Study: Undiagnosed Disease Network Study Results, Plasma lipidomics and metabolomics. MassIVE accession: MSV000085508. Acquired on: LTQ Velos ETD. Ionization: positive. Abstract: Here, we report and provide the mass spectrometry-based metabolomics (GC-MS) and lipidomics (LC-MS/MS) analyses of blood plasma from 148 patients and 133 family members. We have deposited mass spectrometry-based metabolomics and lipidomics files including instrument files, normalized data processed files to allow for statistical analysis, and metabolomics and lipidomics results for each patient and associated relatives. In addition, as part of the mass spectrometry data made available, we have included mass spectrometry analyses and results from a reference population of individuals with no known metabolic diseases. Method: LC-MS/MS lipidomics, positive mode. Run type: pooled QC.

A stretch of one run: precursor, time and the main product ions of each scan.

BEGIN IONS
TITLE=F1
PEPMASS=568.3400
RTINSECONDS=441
104.1069 43
509.2637 100
568.3376 19
END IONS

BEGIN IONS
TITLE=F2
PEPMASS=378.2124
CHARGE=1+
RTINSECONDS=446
97.1249 44
99.1028 68
113.0699 37
115.0961 58
141.1021 41
157.1492 55
248.2630 46
343.2267 31
360.3115 97
361.2444 100
END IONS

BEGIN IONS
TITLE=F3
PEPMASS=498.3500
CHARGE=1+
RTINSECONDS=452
104.1068 42
105.1101 13
184.0734 100
185.0770 37
186.0778 23
480.3352 11
498.3458 23
END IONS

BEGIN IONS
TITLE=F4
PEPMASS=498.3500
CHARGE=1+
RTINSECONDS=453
104.0838 7
184.0592 28
185.0539 9
478.7181 5
479.3600 100
480.2893 45
END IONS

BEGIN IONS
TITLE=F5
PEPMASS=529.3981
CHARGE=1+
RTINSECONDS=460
184.0613 89
511.4461 100
529.4011 13
END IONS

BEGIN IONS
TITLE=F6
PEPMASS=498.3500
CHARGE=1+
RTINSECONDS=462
104.1068 45
105.1101 16
184.0734 100
185.0769 44
186.0777 28
480.3356 10
498.3456 17
END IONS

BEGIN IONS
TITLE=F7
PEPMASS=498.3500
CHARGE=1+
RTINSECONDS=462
104.1190 8
184.0757 24
185.0592 10
186.1678 6
478.4365 4
479.3755 42
480.3534 100
END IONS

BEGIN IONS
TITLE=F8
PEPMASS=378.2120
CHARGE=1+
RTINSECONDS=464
97.0757 39
99.1153 60
100.9796 38
115.1508 35
123.0068 33
141.1164 37
157.0311 47
248.1684 54
360.2881 100
361.2426 92
END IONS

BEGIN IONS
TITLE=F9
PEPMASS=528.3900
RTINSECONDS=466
104.1068 43
184.0733 100
510.3823 11
528.3927 38
END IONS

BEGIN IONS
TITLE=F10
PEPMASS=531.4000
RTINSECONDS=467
104.1068 47
105.1100 15
184.0733 100
185.0769 35
186.0776 25
513.3944 18
531.4050 80
END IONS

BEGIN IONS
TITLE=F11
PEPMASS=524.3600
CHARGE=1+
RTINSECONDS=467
184.0876 30
185.1073 10
186.0773 6
504.7180 7
505.4177 67
506.3916 100
END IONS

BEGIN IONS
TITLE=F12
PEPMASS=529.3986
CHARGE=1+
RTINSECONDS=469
104.1068 41
105.1101 9
184.0733 100
185.0769 22
512.3925 11
END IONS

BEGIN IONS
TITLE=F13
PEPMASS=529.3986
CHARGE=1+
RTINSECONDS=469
184.0939 24
185.0730 5
511.4935 27
512.4769 100
END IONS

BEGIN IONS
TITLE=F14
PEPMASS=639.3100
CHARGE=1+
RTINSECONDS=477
393.0869 5
394.0900 8
395.0923 7
526.1846 15
527.1868 29
582.2464 27
583.2494 100
639.3120 15
END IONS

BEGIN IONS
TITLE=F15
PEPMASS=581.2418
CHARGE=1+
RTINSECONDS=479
239.0475 10
337.0243 59
338.0276 21
393.0872 67
394.0904 40
469.1187 20
470.1220 23
525.1815 62
526.1847 100
581.2436 51
END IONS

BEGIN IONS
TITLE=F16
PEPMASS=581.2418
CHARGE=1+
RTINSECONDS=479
525.3044 100
526.1253 63
END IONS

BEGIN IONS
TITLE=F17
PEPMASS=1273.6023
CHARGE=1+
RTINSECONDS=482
337.0215 4
393.0857 10
525.1794 32
581.2426 100
637.3057 25
END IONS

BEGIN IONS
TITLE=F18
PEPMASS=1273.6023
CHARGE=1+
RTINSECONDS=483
525.1787 10
581.2542 35
637.3193 100
END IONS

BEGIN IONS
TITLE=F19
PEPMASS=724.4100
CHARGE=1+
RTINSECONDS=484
406.2589 22
594.3895 26
664.5426 49
665.2789 29
680.4661 23
689.1927 35
705.5284 23
706.6467 100
707.4958 49
716.4002 34
END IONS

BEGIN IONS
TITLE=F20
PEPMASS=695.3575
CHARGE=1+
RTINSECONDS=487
483.3914 36
538.2972 36
623.7222 56
635.3082 43
637.4642 32
638.5068 44
656.8254 39
677.4942 53
678.4853 39
686.7275 100
END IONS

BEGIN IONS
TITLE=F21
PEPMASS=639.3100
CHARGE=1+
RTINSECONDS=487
393.0868 5
394.0897 8
395.0920 6
526.1832 15
527.1866 28
582.2460 23
583.2491 100
639.3115 16
END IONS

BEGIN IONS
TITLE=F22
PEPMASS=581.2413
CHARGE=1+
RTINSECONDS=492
147.1171 5
184.0734 10
239.0470 6
337.0239 28
393.0866 42
469.1181 22
525.1804 98
581.2422 100
END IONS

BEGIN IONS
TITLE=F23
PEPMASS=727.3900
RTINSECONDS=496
123.0415 8
369.1819 11
557.2062 5
613.2695 37
669.3315 100
670.3416 4
727.3842 34
END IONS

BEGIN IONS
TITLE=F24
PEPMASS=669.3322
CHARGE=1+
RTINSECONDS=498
181.0261 17
245.0941 8
283.1096 12
313.1201 29
369.1827 100
557.2068 54
613.2692 97
669.3312 47
END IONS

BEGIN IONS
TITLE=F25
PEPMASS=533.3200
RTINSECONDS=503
104.1069 57
105.1102 10
146.9819 5
473.2640 56
474.2672 100
474.8728 6
END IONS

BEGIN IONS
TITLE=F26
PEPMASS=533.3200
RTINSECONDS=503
403.2629 15
445.2953 11
473.2489 72
474.2935 100
475.2715 16
487.4320 10
497.4449 20
515.4419 92
516.3447 23
524.8700 24
END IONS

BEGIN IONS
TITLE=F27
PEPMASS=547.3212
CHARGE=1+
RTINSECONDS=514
417.3596 17
433.3732 15
459.3070 12
487.3910 29
488.4789 9
489.4075 14
511.5844 11
528.6631 17
529.4810 100
530.3200 38
END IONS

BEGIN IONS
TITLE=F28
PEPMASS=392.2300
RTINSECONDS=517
98.9889 19
113.1044 24
149.0855 23
157.1742 21
279.2260 16
280.2463 15
357.1954 26
373.3169 20
374.3104 100
375.2262 76
END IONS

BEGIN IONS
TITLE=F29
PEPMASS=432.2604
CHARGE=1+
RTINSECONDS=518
320.9702 11
373.0484 9
375.2174 8
387.4019 9
389.3463 5
397.3191 12
398.3068 5
414.6739 11
415.3913 100
416.2732 42
END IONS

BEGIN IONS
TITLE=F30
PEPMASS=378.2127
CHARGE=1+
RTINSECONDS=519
97.0645 67
99.0440 100
101.0600 37
115.0759 68
131.0713 39
134.9155 41
199.1808 34
265.0623 36
372.4203 36
375.8354 40
END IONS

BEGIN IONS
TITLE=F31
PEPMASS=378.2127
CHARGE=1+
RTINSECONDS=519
99.0523 77
111.1081 27
113.1128 37
115.0917 51
123.1216 43
157.0002 39
248.1729 35
343.2159 25
360.2168 88
361.2731 100
END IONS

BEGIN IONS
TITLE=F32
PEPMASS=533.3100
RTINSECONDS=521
403.2661 11
445.3835 15
459.2961 9
473.2816 19
475.2219 17
497.4160 19
514.4917 11
515.4469 100
516.2875 22
524.7408 33
END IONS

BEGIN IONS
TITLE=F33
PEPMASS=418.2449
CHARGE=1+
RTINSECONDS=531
109.1010 5
360.8393 100
401.3394 5
END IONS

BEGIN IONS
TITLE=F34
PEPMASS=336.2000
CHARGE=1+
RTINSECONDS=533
123.1598 11
222.1910 13
276.1934 10
278.2920 9
290.2611 8
294.2430 8
300.1847 20
301.2258 9
318.1771 100
319.2215 50
END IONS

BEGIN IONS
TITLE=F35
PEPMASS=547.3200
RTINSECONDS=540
417.3844 16
433.4279 9
459.4166 10
487.2812 66
488.3401 37
489.2985 13
511.5181 12
528.6955 15
529.4824 100
530.4396 44
END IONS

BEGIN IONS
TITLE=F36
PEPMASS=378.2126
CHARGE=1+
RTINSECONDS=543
97.1276 17
99.0737 21
111.0986 12
113.0733 12
115.1297 31
157.1293 21
248.2307 12
360.2774 34
361.2162 40
378.2119 100
END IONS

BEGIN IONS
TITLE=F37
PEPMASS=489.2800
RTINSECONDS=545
123.0808 12
125.0592 9
146.9817 41
262.8338 9
283.7701 10
329.2536 9
342.3096 26
461.9356 9
471.4207 15
489.2792 100
END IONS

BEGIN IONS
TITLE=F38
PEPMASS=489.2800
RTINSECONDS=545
359.1815 10
401.2280 12
429.1587 14
431.3343 13
445.3412 9
454.1822 8
470.4323 9
471.3241 100
472.2457 31
480.7585 43
END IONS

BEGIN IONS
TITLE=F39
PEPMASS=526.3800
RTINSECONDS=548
184.1086 22
185.0765 7
507.4910 100
508.3932 33
END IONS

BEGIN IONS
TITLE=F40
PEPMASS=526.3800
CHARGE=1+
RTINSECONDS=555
184.0562 17
185.0471 7
186.0615 4
506.3939 4
507.4200 23
508.3907 100
END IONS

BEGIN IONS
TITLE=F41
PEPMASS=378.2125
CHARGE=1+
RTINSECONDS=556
99.0869 60
101.1269 28
113.0002 28
115.0970 43
123.1648 43
157.0580 45
248.2289 32
343.1834 27
360.1914 100
361.2820 80
END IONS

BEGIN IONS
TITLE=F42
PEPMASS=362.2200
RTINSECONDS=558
97.1032 16
99.0707 20
123.0690 9
157.1406 12
181.1182 8
215.0906 7
232.0324 7
327.2418 10
344.3326 37
345.1786 100
END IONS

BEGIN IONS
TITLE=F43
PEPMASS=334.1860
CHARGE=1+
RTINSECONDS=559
97.1200 23
109.0667 14
113.1079 15
149.1349 13
169.1206 26
171.1817 17
215.1805 19
299.2592 21
316.2867 35
317.1615 100
END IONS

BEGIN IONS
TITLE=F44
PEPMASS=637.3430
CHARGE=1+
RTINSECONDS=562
353.1674 10
525.2183 5
581.2845 100
END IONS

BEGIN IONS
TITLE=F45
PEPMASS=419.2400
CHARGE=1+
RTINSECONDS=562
360.8394 100
END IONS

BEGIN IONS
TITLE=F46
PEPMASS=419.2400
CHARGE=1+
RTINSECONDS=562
331.3030 15
359.2391 22
361.0474 19
363.2883 17
373.2905 11
375.3099 10
383.4230 10
384.3157 10
401.3219 100
402.2351 32
END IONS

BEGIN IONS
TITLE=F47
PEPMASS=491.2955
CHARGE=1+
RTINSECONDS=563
403.2141 23
431.3125 29
433.2686 19
445.3818 14
455.3595 14
456.3966 12
472.7876 17
473.4201 100
474.3328 27
482.9099 24
END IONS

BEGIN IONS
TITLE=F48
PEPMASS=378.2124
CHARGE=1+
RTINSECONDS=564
97.0836 74
99.1386 69
111.1347 43
113.1053 56
123.1300 27
157.1494 32
248.1621 45
343.2926 27
360.3141 100
361.2694 100
END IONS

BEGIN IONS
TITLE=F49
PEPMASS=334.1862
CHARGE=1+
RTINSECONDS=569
101.1314 30
113.0573 32
115.1573 27
157.0926 19
167.1674 20
169.1548 38
171.1960 40
299.2022 20
316.1994 87
317.2210 100
END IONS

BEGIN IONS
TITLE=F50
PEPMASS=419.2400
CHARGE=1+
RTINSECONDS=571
181.0260 9
360.8391 100
END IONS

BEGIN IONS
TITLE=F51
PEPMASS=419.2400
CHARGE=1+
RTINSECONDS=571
181.1379 11
293.3464 8
331.4064 14
359.2431 13
361.1379 14
363.2249 15
373.2765 11
384.3163 9
401.3386 100
402.2239 24
END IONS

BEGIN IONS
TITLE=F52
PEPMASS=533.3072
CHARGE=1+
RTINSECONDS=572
403.2654 15
445.4197 20
471.4988 9
473.2769 28
475.3056 17
497.4077 20
514.5681 9
515.5211 100
516.4757 17
524.8567 42
END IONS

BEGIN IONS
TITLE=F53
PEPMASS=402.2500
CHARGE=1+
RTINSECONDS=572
283.2633 100
284.2666 25
END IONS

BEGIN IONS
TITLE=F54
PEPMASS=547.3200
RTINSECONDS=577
417.2650 16
459.3845 14
487.3530 29
488.3421 8
489.2812 16
511.2168 10
512.3098 13
528.6668 18
529.4788 100
530.3741 24
END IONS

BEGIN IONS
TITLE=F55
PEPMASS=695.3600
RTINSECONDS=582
365.2879 32
423.3319 31
493.3376 31
565.3668 77
581.1615 36
607.4782 62
635.4849 91
637.4730 61
659.4230 92
677.6489 100
END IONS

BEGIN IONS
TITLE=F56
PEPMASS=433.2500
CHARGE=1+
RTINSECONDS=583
321.0532 8
323.0640 6
333.2787 6
345.3411 6
373.2073 16
375.2654 11
387.4098 9
397.3559 9
415.3364 100
416.2681 47
END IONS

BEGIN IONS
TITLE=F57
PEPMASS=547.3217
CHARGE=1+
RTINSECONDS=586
417.3400 20
459.3247 16
487.2581 39
489.3593 19
511.4463 12
512.3577 11
528.7504 33
529.4955 100
530.4689 48
538.5925 10
END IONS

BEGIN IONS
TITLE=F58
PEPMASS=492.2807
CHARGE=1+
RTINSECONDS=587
113.0914 18
123.0464 27
156.9796 15
362.1916 40
429.2426 13
432.2161 34
457.2632 34
474.4647 100
475.3342 84
483.6611 23
END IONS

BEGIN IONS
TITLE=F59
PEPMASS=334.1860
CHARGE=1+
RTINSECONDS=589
97.0885 27
101.1386 48
113.0551 23
115.0566 23
169.1092 20
171.0778 24
274.2299 27
299.0616 23
316.1967 67
317.1063 100
END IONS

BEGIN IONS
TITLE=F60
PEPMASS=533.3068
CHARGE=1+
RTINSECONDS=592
403.2614 14
445.3244 11
473.2971 15
475.1870 15
487.4866 10
497.5145 20
514.4328 11
515.4487 100
516.3089 26
524.9367 36
END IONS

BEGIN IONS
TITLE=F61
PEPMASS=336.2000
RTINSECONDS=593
111.1401 10
222.2275 22
248.2429 13
276.1602 24
280.2918 12
285.2136 15
300.2347 13
301.1454 11
318.2159 100
319.2005 47
END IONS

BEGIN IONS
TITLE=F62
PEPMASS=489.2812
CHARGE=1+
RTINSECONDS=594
329.2271 8
359.1553 9
401.2279 20
429.1679 12
431.2700 17
445.2419 8
453.3102 13
471.4085 100
472.2959 42
480.8044 50
END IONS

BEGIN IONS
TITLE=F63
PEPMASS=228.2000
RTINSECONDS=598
170.1014 6
175.1395 35
193.1668 85
210.1447 21
211.1391 100
END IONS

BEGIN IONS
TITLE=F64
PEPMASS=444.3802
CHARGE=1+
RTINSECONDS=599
311.3097 6
325.3847 10
367.1212 6
384.2840 6
386.3118 8
399.2820 8
408.5005 6
409.3418 16
426.2532 25
427.2334 100
END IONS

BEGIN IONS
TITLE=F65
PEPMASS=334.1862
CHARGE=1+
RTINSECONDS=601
97.0630 37
99.0909 17
101.1362 17
115.1317 23
169.0918 25
171.1414 32
257.0929 17
299.1441 24
316.2594 43
317.1340 100
END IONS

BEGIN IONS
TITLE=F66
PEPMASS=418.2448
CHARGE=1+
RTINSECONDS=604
109.1012 5
123.0811 6
360.8392 100
401.3101 5
END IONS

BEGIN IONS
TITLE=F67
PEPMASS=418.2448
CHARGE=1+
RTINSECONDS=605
275.1617 15
331.3792 8
359.2910 18
361.3208 8
363.1914 23
383.2765 14
384.2918 8
400.4457 11
401.3313 100
402.2695 26
END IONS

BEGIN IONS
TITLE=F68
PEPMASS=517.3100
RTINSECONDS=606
255.0270 10
387.2187 14
443.2842 10
457.2698 23
459.2695 15
471.4595 11
473.2267 11
481.4677 10
499.4060 100
500.3528 29
END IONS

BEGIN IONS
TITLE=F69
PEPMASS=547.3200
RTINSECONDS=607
417.3337 24
459.1558 12
473.3174 12
487.2446 41
489.3089 11
511.4131 18
512.3447 15
528.6484 32
529.4561 100
530.3149 58
END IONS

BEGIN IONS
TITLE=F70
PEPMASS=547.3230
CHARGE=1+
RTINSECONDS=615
417.2758 17
459.3710 10
487.2545 28
489.2971 19
503.3252 14
511.2786 12
512.4507 14
528.4990 26
529.4421 100
530.3331 48
END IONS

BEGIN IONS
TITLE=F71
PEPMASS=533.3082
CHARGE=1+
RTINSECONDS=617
403.2169 12
473.2382 19
475.3096 14
487.4796 11
497.4420 29
498.3316 10
514.8156 22
515.4655 100
516.3093 26
524.7623 29
END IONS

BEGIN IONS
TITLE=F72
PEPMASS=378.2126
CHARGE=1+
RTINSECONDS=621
99.0416 96
111.1358 44
113.1294 37
115.1192 64
141.1285 34
157.1355 41
248.1400 59
343.2147 25
360.3385 89
361.2700 100
END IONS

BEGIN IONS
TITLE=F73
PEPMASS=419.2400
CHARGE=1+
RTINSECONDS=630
127.1572 6
275.1523 12
359.2500 16
361.2953 9
363.2296 17
373.2711 10
383.3637 13
384.2288 7
401.2693 100
402.1793 37
END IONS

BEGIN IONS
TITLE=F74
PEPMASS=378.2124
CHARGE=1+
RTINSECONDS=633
97.1288 27
99.0696 41
111.1256 31
113.0054 40
115.0161 40
123.0324 27
141.1482 28
157.0465 32
360.2953 100
361.1866 97
END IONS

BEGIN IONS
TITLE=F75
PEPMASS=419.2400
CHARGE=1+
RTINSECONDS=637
109.1010 5
123.0813 6
360.8394 100
END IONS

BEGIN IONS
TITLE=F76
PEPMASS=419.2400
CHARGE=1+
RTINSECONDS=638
275.1534 12
331.3498 9
359.2757 14
361.1903 17
363.2244 26
373.2045 11
383.1381 17
384.2329 8
401.2935 100
402.1954 28
END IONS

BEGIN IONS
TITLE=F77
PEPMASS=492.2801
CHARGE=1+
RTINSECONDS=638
123.0349 13
248.2438 14
362.1911 35
432.2274 31
456.1104 12
457.2396 26
473.4391 25
474.3610 100
475.2411 70
483.5149 17
END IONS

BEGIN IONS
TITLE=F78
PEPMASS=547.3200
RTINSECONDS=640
417.3393 20
459.3125 12
473.3453 7
487.2065 27
489.1685 15
511.4928 15
512.2743 15
528.5630 25
529.4824 100
530.4079 45
END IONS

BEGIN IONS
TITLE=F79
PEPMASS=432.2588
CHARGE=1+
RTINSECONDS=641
311.2650 8
312.3384 9
313.3286 13
321.1338 7
373.2246 12
375.3209 11
387.3590 8
397.2827 13
415.2715 100
416.2439 79
END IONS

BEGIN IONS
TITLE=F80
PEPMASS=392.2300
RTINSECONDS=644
113.0800 42
149.0554 35
157.0255 18
262.1603 20
280.1532 43
332.3864 17
357.2405 30
373.4241 15
374.2514 74
375.2284 100
END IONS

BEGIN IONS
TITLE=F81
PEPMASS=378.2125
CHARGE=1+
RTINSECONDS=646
99.0067 58
101.0355 30
111.1203 27
113.1169 32
115.1525 34
123.1334 35
157.1608 33
248.1498 41
360.2314 100
361.2336 65
END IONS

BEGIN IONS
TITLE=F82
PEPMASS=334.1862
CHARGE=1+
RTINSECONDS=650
97.1200 33
101.1197 25
113.0630 16
123.0708 15
167.0375 23
169.1534 16
171.0902 28
299.1629 20
316.2081 51
317.1378 100
END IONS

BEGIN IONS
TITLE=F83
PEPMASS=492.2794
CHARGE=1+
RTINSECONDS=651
123.0673 18
338.3571 19
362.2242 32
404.2728 11
432.2115 24
457.3186 22
473.4305 28
474.3398 100
475.2031 67
483.6847 21
END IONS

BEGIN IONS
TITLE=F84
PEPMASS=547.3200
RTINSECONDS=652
417.2486 19
459.3429 9
487.3519 15
489.0761 16
503.3604 8
511.4066 7
512.3686 11
529.2952 100
530.2817 48
538.6869 9
END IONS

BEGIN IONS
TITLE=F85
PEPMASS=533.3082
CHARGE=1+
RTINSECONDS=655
403.2954 11
445.3438 8
457.3042 6
473.2178 19
475.3579 10
497.4516 28
514.7745 9
515.4761 100
516.4480 19
524.8020 32
END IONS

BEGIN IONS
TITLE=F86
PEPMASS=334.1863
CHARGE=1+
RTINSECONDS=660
97.0665 34
101.1291 22
113.0910 22
157.1248 19
169.1331 20
171.1702 27
274.2712 18
299.2037 17
316.2504 84
317.1609 100
END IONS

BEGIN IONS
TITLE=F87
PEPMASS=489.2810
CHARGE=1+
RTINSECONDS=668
359.2419 12
377.0936 15
401.3065 17
429.1727 21
431.3344 13
453.2908 13
470.4237 19
471.3220 100
472.2931 49
480.8607 61
END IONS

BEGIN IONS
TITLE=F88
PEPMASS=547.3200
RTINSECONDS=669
417.1849 25
459.3702 18
487.2217 25
489.3535 25
503.4688 11
511.4148 16
512.3847 14
528.7933 32
529.4802 100
530.3146 44
END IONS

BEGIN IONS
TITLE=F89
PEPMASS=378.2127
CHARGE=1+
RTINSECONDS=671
97.0967 49
99.0753 50
113.1121 28
115.1146 45
141.1364 25
157.1684 47
248.2305 26
318.3391 24
360.1934 100
361.1552 74
END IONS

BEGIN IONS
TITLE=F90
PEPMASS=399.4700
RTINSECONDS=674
101.0961 11
123.0416 9
143.0105 14
181.0835 5
183.0629 5
195.0995 5
199.0731 100
267.1206 9
299.1622 35
381.3166 7
END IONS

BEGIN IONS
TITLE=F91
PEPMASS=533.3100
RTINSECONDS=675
403.2588 20
445.3822 18
473.3321 20
475.1991 20
487.4336 9
497.4777 37
514.6830 14
515.4884 100
516.3605 19
524.9248 18
END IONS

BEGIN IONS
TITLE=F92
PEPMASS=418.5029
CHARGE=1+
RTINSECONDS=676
157.1060 7
331.3097 8
341.2218 9
357.6983 11
373.2930 8
376.4156 48
377.4410 39
383.2941 31
400.3166 30
401.2529 100
END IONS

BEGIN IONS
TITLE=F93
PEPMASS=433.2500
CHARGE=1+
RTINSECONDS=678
303.0428 9
313.3768 12
320.9299 9
373.3222 18
375.3012 12
392.3571 11
397.2042 12
398.1985 10
415.2637 100
416.2424 68
END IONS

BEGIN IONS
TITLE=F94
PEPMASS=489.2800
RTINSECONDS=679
109.1014 39
123.0416 41
123.0796 32
181.0829 31
204.9798 27
255.1184 28
281.7527 24
317.1068 76
335.1155 100
433.2540 36
END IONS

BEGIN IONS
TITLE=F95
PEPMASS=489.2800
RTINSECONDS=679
317.2040 15
377.1770 20
401.1996 19
429.3714 22
433.3701 17
453.3653 18
470.5746 17
471.4122 100
472.3786 40
480.9587 38
END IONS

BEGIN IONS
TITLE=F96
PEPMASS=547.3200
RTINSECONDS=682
417.3759 18
459.4315 12
487.4347 19
489.3910 15
503.2431 10
511.4474 13
512.3117 11
528.5389 22
529.5033 100
530.4526 38
END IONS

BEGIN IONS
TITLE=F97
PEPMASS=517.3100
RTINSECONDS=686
327.1369 13
385.2066 11
387.1854 28
429.2502 15
443.3268 15
457.2063 26
459.3371 25
482.2867 15
499.3219 100
500.3535 42
END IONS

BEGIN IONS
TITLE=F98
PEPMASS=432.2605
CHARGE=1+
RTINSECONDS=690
321.1534 12
373.1522 27
375.3463 14
387.3603 12
389.2097 16
397.3701 14
398.2630 14
414.4756 13
415.3461 94
416.2332 100
END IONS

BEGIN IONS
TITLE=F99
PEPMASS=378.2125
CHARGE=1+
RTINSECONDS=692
99.0778 67
111.0951 29
113.1511 38
115.0842 42
123.1101 45
157.0852 35
248.2150 41
318.1302 27
360.2397 100
361.1832 94
END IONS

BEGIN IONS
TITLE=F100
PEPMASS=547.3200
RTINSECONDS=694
417.2733 16
459.2861 11
487.3468 26
489.2922 13
501.4224 9
503.3085 9
511.2273 9
528.6304 17
529.4455 100
530.3885 30
END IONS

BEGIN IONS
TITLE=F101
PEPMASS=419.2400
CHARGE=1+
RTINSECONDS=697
360.8394 100
401.3055 5
END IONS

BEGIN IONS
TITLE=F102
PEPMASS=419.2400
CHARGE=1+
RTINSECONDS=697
195.0950 11
275.1700 12
331.1144 16
359.3136 29
361.0183 14
363.1151 21
375.4042 11
383.2724 15
401.3082 100
402.1686 36
END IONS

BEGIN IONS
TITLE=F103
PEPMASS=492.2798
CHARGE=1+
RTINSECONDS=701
113.0875 19
157.1182 21
362.1598 38
404.1665 21
432.3720 24
447.4305 23
457.2610 31
474.4145 90
475.2961 100
483.7281 25
END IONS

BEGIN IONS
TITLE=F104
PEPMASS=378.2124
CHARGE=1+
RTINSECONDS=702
97.0875 44
99.0154 84
113.0665 47
115.0569 51
123.1284 44
157.0938 36
248.1712 37
318.2471 33
360.1230 100
361.2258 89
END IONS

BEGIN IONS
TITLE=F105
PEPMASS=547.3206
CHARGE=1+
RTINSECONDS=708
417.2507 16
459.4482 7
487.1444 16
489.3383 13
503.2093 7
511.4308 13
512.3461 14
528.7089 25
529.4597 100
530.3587 43
END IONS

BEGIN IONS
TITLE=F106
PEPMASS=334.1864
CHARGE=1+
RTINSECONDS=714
97.0611 38
99.0854 23
101.1285 38
109.0826 22
157.1408 23
169.0995 20
171.0960 29
299.2231 22
316.2385 93
317.0908 100
END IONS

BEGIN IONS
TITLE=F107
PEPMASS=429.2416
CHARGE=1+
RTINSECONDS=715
297.1632 18
299.1305 20
309.3414 27
318.8999 26
341.0986 50
369.1323 27
383.3011 24
393.3323 15
411.2004 100
412.2665 55
END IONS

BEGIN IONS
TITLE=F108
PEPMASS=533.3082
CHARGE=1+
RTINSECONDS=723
403.2546 16
445.1750 9
473.2649 21
473.9342 9
475.2375 21
487.3541 9
497.4397 20
515.3611 100
516.3054 31
524.7736 34
END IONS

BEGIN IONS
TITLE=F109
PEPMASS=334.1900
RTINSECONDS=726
99.0893 16
101.1291 31
109.0742 15
115.0992 21
157.1814 24
169.1682 17
171.1073 23
299.1825 19
316.1908 51
317.1891 100
END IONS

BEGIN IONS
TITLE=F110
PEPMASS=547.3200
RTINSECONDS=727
417.2628 32
459.3173 13
487.3075 23
489.2568 21
511.4703 14
512.3693 8
528.6064 14
529.5231 100
530.3516 47
538.7631 12
END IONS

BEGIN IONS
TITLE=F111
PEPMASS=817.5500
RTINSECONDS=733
219.1474 7
576.2553 60
632.2792 100
688.3810 26
END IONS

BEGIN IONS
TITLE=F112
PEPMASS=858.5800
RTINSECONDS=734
644.4001 24
728.3569 42
760.4500 23
770.6479 23
798.5950 40
800.8845 30
823.3739 48
840.4965 100
841.7311 74
849.5385 37
END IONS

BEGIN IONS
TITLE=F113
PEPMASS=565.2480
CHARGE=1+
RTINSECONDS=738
215.1273 5
241.2182 4
271.1960 11
279.0813 5
335.1748 16
453.1130 6
509.2079 100
END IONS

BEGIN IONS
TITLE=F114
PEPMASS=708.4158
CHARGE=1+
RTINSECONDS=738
577.7176 17
578.4603 35
619.4808 19
621.3302 100
648.3831 40
649.3943 16
650.4775 28
673.5331 43
690.8376 41
691.5984 48
END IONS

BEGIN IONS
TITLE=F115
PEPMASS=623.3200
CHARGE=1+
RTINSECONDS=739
147.1170 6
148.1204 4
244.9976 6
295.1099 3
377.0920 5
378.0948 5
433.1541 28
434.1574 45
435.1604 11
623.3168 100
END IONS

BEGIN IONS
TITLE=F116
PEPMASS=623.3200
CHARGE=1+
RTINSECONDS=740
271.2168 8
272.2082 11
335.1497 8
336.1563 10
433.1084 7
434.1695 12
510.1889 19
511.1595 25
566.2562 44
567.2462 100
END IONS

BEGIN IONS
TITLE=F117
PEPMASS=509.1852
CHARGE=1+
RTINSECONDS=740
223.0683 12
279.1222 9
397.0850 5
453.1669 100
END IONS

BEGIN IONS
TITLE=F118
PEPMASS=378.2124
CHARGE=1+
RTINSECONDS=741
97.0732 47
99.0566 78
113.0377 43
115.0676 48
141.0990 37
157.1331 49
248.1819 35
318.0576 30
360.2862 100
361.1664 88
END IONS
